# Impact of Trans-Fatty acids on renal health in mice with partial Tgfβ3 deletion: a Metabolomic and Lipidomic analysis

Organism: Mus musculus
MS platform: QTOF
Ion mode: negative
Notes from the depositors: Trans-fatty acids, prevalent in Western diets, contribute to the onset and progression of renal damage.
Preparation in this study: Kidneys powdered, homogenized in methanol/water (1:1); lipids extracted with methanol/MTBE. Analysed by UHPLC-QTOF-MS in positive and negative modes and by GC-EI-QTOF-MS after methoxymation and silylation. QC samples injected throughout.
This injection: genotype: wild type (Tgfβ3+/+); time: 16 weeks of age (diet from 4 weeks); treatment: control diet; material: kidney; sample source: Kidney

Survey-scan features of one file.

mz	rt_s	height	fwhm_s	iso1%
217.861	37	1.2e4	5	-
336.859	37	1.1e4	4	-
173.871	37	9.0e3	4	-
304.909	37	7.6e3	4	-
129.881	37	7.0e3	4	-
218.869	37	4.9e3	4	-
102.949	38	5.0e4	5	-
146.938	38	4.6e4	5	4
190.929	38	3.0e4	6	7
58.959	38	1.6e4	5	-
158.979	38	1.5e4	5	19
307.856	38	1.2e4	5	11
114.989	38	1.1e4	5	15
174.878	38	4.3e3	4	-
248.960	40	4.6e4	3	-
235.926	40	8.3e3	4	-
131.083	40	6.9e3	4	-
173.104	40	6.3e3	4	-
112.986	41	1.5e5	4	3
264.934	41	1.8e4	3	-
145.098	41	5.9e3	4	-
134.047	42	1.5e5	3	-
168.028	42	7.7e4	4	-
181.072	42	6.7e4	3	-
396.127	42	4.1e4	4	16
184.002	42	1.8e4	4	-
266.089	42	1.5e4	3	-
145.062	42	1.5e4	4	-
154.062	42	1.3e4	4	-
180.066	42	1.1e4	3	-
88.041	42	1.0e4	6	-
107.036	42	8.4e3	3	-
100.041	42	6.4e3	3	-
131.045	42	6.3e3	4	-
154.012	42	6.1e3	3	-
378.081	42	4.1e3	6	-
146.046	43	6.9e4	5	6
243.063	43	5.0e4	5	11
102.056	43	4.8e4	5	7
132.030	43	2.2e4	8	-
142.998	43	1.9e4	5	-
293.043	43	1.4e4	4	-
302.066	43	1.2e4	3	-
110.025	43	9.2e3	4	-
179.056	43	7.1e3	7	-
315.024	43	6.6e3	3	-
59.014	43	6.0e3	5	-
330.997	43	5.8e3	6	-
356.099	43	5.6e3	8	22
99.009	43	5.0e3	5	-
101.025	43	4.7e3	5	-
390.954	43	4.4e3	3	-
124.008	44	9.5e5	5	3
267.074	44	2.3e5	5	11
135.031	44	7.3e4	6	7
193.036	44	6.2e4	5	6
271.004	44	5.6e4	4	8
151.026	44	4.8e4	6	8
128.035	44	4.0e4	8	7
181.966	44	2.5e4	5	-
214.049	44	2.2e4	6	-
286.979	44	2.1e4	5	-
113.025	44	1.6e4	5	-
108.020	44	1.5e4	6	-
139.984	44	1.5e4	5	-
92.928	44	1.5e4	5	-
340.033	44	1.4e4	5	-
325.032	44	1.1e4	5	-
111.020	44	1.1e4	5	-
282.085	44	1.1e4	6	-
94.925	44	9.2e3	5	-
183.963	44	9.2e3	5	-
250.994	44	8.9e3	5	-
414.071	44	8.0e3	4	-
382.104	44	7.9e3	6	-
133.015	44	6.9e3	7	-
95.935	44	6.0e3	5	-
92.026	44	5.4e3	9	-
175.025	44	4.9e3	5	-
356.008	44	4.6e3	5	-
430.045	44	4.5e3	5	-
433.976	44	4.3e3	4	-
140.011	44	4.3e3	8	-
106.981	44	4.2e3	5	-
115.004	44	4.2e3	7	-
336.062	44	4.0e3	7	-
160.843	45	9.7e5	5	-
162.840	45	9.0e5	5	-
197.809	45	6.5e5	5	-
195.812	45	5.2e5	5	-
199.806	45	3.1e5	5	-
164.837	45	2.8e5	5	-
201.802	45	5.8e4	5	-
360.072	45	5.0e4	8	14
158.847	45	4.8e4	5	-
195.051	45	3.5e4	6	-
337.045	45	3.0e4	6	13
166.833	45	2.8e4	5	-
193.816	45	2.4e4	5	-
161.843	45	1.8e4	5	-
163.840	45	1.7e4	5	-
218.104	45	1.6e4	5	11
167.021	45	1.3e4	5	-
198.808	45	1.2e4	5	-
196.811	45	9.9e3	5	-
245.044	45	6.3e3	8	-
420.035	45	5.9e3	5	-
200.806	45	5.5e3	5	-
165.837	45	5.4e3	5	-
203.799	45	4.4e3	5	-
146.082	45	4.3e3	9	-
185.022	46	7.3e4	7	5
110.985	46	3.6e4	11	-
381.111	46	2.3e4	6	-
152.996	46	1.1e4	8	-
78.959	46	9.5e3	20	-
241.012	46	5.1e3	9	-
125.874	47	2.3e5	5	2
273.039	47	1.4e5	8	8
242.080	47	1.1e5	9	-
89.025	47	2.8e4	9	5
129.867	47	2.3e4	5	-
123.878	47	1.4e4	6	-
292.073	47	1.1e4	6	-
185.876	47	1.1e4	4	21
168.043	47	1.0e4	7	-
141.868	47	7.0e3	5	-
200.881	47	6.2e3	6	-
273.910	47	5.5e3	6	-
650.139	47	5.5e3	5	38
143.865	47	5.0e3	7	-
288.877	47	4.8e3	6	-
215.888	47	4.6e3	4	-
179.842	47	4.6e3	5	-
309.887	47	4.1e3	5	-
290.874	47	4.0e3	6	-
346.128	48	1.0e4	6	13
303.922	48	5.6e3	5	-
157.845	48	5.1e3	4	-
219.845	48	4.9e3	4	-
233.861	48	4.7e3	4	-
235.858	48	4.3e3	4	-
159.843	48	4.0e3	6	-
187.042	49	3.3e4	5	-
955.972	49	2.0e4	12	20
115.021	49	1.2e4	5	-
178.920	49	8.7e3	6	-
186.045	49	8.4e3	5	-
660.168	49	5.7e3	6	44
91.912	49	4.4e3	8	-
302.101	50	2.0e4	11	15
277.123	50	8.5e3	9	10
412.168	50	7.7e3	5	-
242.176	51	1.9e4	4	20
376.191	51	8.4e3	4	27
514.285	52	7.6e3	11	30
121.029	52	5.6e3	11	-
409.108	53	7.9e3	12	28
300.049	53	7.4e3	17	-
317.082	53	5.2e3	12	-
93.035	53	4.6e3	8	-
213.056	54	1.1e4	10	-
251.096	54	5.2e3	5	-
354.072	54	5.1e3	11	13
368.088	54	4.9e3	9	-
126.996	55	4.6e4	5	8
96.968	56	3.1e4	32	-
151.897	61	6.0e3	47	-
347.093	63	4.6e3	15	29
135.902	63	4.1e3	45	-
259.022	64	4.2e3	45	-
365.164	65	7.7e3	6	22
269.124	65	4.8e3	6	-
289.087	66	8.7e3	15	-
152.904	72	5.2e3	51	12
982.990	79	8.7e3	505	-
265.148	85	1.1e5	6	14
96.961	85	2.3e4	266	-
297.153	90	2.4e4	7	19
309.175	95	4.3e4	6	17
180.988	95	4.3e3	17	-
666.060	99	2.7e4	14	46
295.228	99	1.1e4	6	18
353.201	101	2.6e4	6	19
397.227	104	1.3e4	6	19
441.254	105	5.5e3	7	37
311.169	106	9.2e4	7	17
297.244	109	4.7e3	10	33
180.988	116	4.7e3	36	-
293.180	117	4.4e4	7	17
421.227	119	5.2e3	7	25
206.988	120	4.6e3	51	-
555.273	122	9.2e3	8	33
507.273	122	6.4e3	8	27
325.185	126	1.1e5	7	18
476.278	130	7.1e3	7	-
500.279	131	5.7e4	7	27
612.331	131	3.6e4	8	31
544.268	131	7.8e3	16	31
303.233	131	7.2e3	8	26
552.310	131	4.3e3	8	32
568.267	131	4.3e3	8	30
588.331	133	3.1e4	8	34
564.331	133	3.1e4	9	30
528.310	133	4.5e3	9	39
504.310	133	4.2e3	9	29
337.206	134	1.5e4	7	19
524.279	138	3.8e4	7	31
500.279	141	5.4e4	7	27
476.279	141	1.0e4	8	29
381.232	143	7.5e3	8	22
452.279	144	4.4e3	7	-
206.988	145	5.0e3	9	-
425.258	147	4.2e3	7	22
483.273	148	1.1e4	9	26
339.201	151	5.2e4	8	22
255.011	151	6.2e3	254	-
509.288	152	4.5e3	9	27
736.138	156	1.3e4	16	58
452.279	157	4.7e4	8	23
255.233	159	4.3e3	15	-
480.310	162	1.9e4	11	26
496.269	162	9.3e3	17	25
540.332	163	1.1e5	11	26
608.319	164	4.4e3	12	27
136.984	167	1.2e4	473	-
321.211	167	5.2e3	8	19
180.974	169	1.1e4	560	-
180.988	169	5.3e3	53	-
546.192	172	4.3e3	7	37
498.192	174	6.9e3	7	33
478.295	177	4.1e4	8	24
685.402	182	4.9e3	8	42
206.988	182	4.7e3	7	-
566.347	184	1.0e4	14	34
423.253	186	4.0e3	14	27
436.284	192	1.6e4	9	25
206.988	193	4.8e3	8	-
474.192	194	4.4e3	8	24
599.321	200	1.4e4	9	31
329.030	203	8.2e3	485	-
480.310	209	9.0e3	9	27
526.352	209	6.8e3	18	30
180.988	210	5.1e3	10	-
462.299	213	9.4e3	9	26
500.208	220	1.3e4	8	28
548.297	228	4.4e3	10	32
480.311	229	9.8e4	10	25
327.234	229	4.1e4	9	23
283.264	229	5.3e3	12	24
303.234	233	4.1e4	8	24
480.182	233	4.4e3	9	34
494.161	233	4.0e3	8	28
415.210	234	6.8e3	8	23
425.164	234	5.9e3	9	25
449.164	234	4.8e3	9	35
413.213	234	4.1e3	8	24
524.300	235	5.6e4	20	26
279.233	235	1.0e4	8	23
437.268	235	6.2e3	22	23
470.161	235	5.0e3	8	28
456.182	235	4.8e3	9	44
441.209	235	4.6e3	9	29
568.363	239	6.1e4	16	28
508.341	239	8.4e3	17	31
419.257	256	5.4e3	13	25
401.163	264	7.3e3	11	25
432.182	264	6.4e3	10	22
389.213	264	4.4e3	9	26
391.209	265	8.3e3	11	24
417.208	265	7.1e3	10	27
255.233	265	5.6e3	11	20
446.162	265	5.3e3	11	30
464.315	278	9.8e3	11	28
329.249	280	4.5e3	11	29
206.988	281	4.8e3	7	-
427.179	295	5.0e3	10	23
417.224	295	4.8e3	11	21
443.224	295	4.1e3	11	25
281.249	296	7.2e3	10	22
458.197	296	4.4e3	10	-
502.224	299	1.1e4	9	28
473.274	299	4.1e3	8	25
180.988	310	5.2e3	71	-
178.978	328	6.5e3	805	-
465.306	330	1.0e5	12	28
533.292	330	4.3e3	13	36
180.988	342	5.1e3	37	-
102.949	344	1.1e4	756	-
252.997	358	5.6e3	296	-
281.010	363	1.0e4	466	-
224.965	371	4.7e3	398	12
460.213	375	4.9e3	12	31
283.265	376	6.6e3	10	20
419.240	376	5.3e3	12	27
445.239	376	5.2e3	11	27
429.195	376	5.2e3	12	27
474.193	378	4.6e3	13	-
270.971	408	4.0e3	378	16
134.988	410	7.1e3	634	-
294.994	416	5.7e3	477	-
180.988	438	5.1e3	195	-
385.982	451	5.0e3	461	-
384.984	456	8.3e3	466	-
355.029	465	1.4e4	327	-
383.983	476	3.1e4	476	-
458.003	503	9.4e3	468	-
338.985	504	7.4e3	471	-
532.022	508	5.6e3	464	-
606.040	516	4.1e3	451	-
447.976	530	4.6e3	230	-
375.951	534	4.6e3	151	-
328.956	545	4.4e3	184	-
373.954	547	1.0e4	183	28
206.974	565	1.5e4	820	-
190.929	565	7.8e3	742	9
92.920	565	4.0e3	101	-
547.323	566	7.4e4	12	33
566.247	566	3.7e4	13	35
521.324	566	2.9e4	12	36
146.939	566	1.1e4	746	7
519.327	566	7.5e3	12	34
887.671	566	6.8e3	10	62
556.218	567	2.5e4	15	31
174.956	567	1.3e4	579	-
91.912	567	1.0e4	28	-
576.276	567	1.0e4	12	35
994.936	567	8.6e3	141	25
533.343	567	7.6e3	12	31
130.966	567	7.6e3	649	-
352.858	567	4.1e3	63	-
776.499	598	2.6e4	15	42
355.029	602	1.2e4	221	-
904.600	610	8.7e3	13	57
294.994	619	5.8e3	246	-
329.030	627	4.8e3	168	-
252.997	631	4.1e3	223	-
794.509	642	4.1e3	14	42
281.010	644	8.7e3	238	-
922.610	653	6.6e3	13	57
865.502	671	9.2e3	17	60
778.515	675	3.5e4	13	43
817.502	679	6.1e3	22	-
745.551	683	6.9e4	26	41
906.616	683	1.2e4	14	62
841.502	683	4.0e3	17	53
813.537	684	5.1e3	28	47
769.502	684	4.6e3	21	43
733.550	704	6.4e3	24	45
447.975	707	4.6e3	234	-
299.936	710	4.0e3	235	-
254.937	712	4.6e3	237	-
373.954	719	1.2e4	166	-
116.929	720	6.9e3	988	-
375.951	722	5.5e3	162	-
328.956	726	4.8e3	166	34
744.563	728	6.6e3	12	-
580.495	732	2.6e4	14	40
679.411	733	4.5e3	21	45
867.517	739	4.6e3	19	51
385.982	742	5.2e3	244	-
220.976	743	5.1e3	256	-
383.983	745	3.4e4	244	-
750.574	748	9.6e3	26	17
747.569	750	6.1e5	23	43
815.554	750	3.6e4	23	43
687.545	750	1.6e4	23	44
892.488	750	9.5e3	26	-
893.494	750	9.3e3	23	41
819.514	750	4.7e3	26	56
737.535	750	4.5e3	16	44
309.964	751	1.0e4	255	-
878.513	751	5.5e3	24	48
884.541	751	4.1e3	33	-
760.492	753	1.1e4	23	47
458.003	753	1.0e4	243	-
264.966	753	5.5e3	258	-
828.095	753	4.5e3	257	-
338.984	755	7.9e3	245	-
606.040	756	4.8e3	249	49
384.984	759	8.9e3	244	-
712.492	760	6.4e3	17	-
736.493	762	2.5e4	19	42
881.518	768	3.3e4	15	49
532.021	768	6.8e3	244	-
833.518	772	1.3e4	17	50
769.502	772	5.3e3	32	47
857.519	776	5.9e4	15	46
750.530	777	1.1e4	36	43
848.544	780	8.0e3	34	54
825.547	785	4.5e3	32	-
824.544	788	8.9e3	31	-
125.873	789	7.6e3	74	-
786.508	791	3.5e4	18	49
800.544	795	1.2e4	41	-
898.559	796	5.4e3	23	63
738.508	797	1.0e4	16	52
764.515	798	6.1e3	18	-
801.547	798	5.6e3	42	-
750.582	799	8.7e3	19	-
